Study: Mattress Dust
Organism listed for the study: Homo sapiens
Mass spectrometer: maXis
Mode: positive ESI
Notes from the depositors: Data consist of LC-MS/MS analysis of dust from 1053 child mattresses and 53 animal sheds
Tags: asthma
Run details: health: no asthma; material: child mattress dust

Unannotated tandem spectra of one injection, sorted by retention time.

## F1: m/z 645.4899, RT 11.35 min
#ProductMz,rel. int.
643.4685,18
645.4901,999

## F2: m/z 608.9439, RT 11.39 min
#ProductMz,rel. int.
173.1543,999
175.1320,686

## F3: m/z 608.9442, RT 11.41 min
#ProductMz,rel. int.
117.0889,297
173.1517,999
231.1911,374
387.2729,229

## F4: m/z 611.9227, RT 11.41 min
#ProductMz,rel. int.
173.1510,62
231.1967,64
609.4268,34
611.9207,999

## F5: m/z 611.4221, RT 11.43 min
#ProductMz,rel. int.
173.1545,64
174.1543,30
427.2979,32
611.4222,999

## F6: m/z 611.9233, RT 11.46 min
#ProductMz,rel. int.
174.1523,49
611.9236,999

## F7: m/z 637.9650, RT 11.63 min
#ProductMz,rel. int.
115.1137,327
173.1531,999
185.1314,327
231.1915,196

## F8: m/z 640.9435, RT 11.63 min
#ProductMz,rel. int.
173.1533,77
231.1897,36
640.9409,999

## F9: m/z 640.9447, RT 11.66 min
#ProductMz,rel. int.
115.1102,24
173.1537,103
387.2772,31
429.2765,30
640.9442,999

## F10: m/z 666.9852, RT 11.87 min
#ProductMz,rel. int.
115.1123,903
173.1532,652
185.1338,999
214.1481,784
369.2640,754

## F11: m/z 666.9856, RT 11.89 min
#ProductMz,rel. int.
115.1132,462
173.1517,999
231.1921,237

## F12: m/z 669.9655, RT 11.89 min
#ProductMz,rel. int.
115.1096,50
173.1534,74
231.1953,80
487.3185,48
669.9652,999

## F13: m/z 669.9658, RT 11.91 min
#ProductMz,rel. int.
173.1531,92
231.1921,64
369.2590,34
387.2630,36
668.4112,33
669.9655,999

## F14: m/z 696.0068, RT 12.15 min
#ProductMz,rel. int.
115.1140,433
173.1518,999
185.1336,213
214.1529,215
231.1915,200
371.2360,183

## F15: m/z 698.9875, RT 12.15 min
#ProductMz,rel. int.
115.1095,78
173.1534,128
174.1612,55
698.9861,999
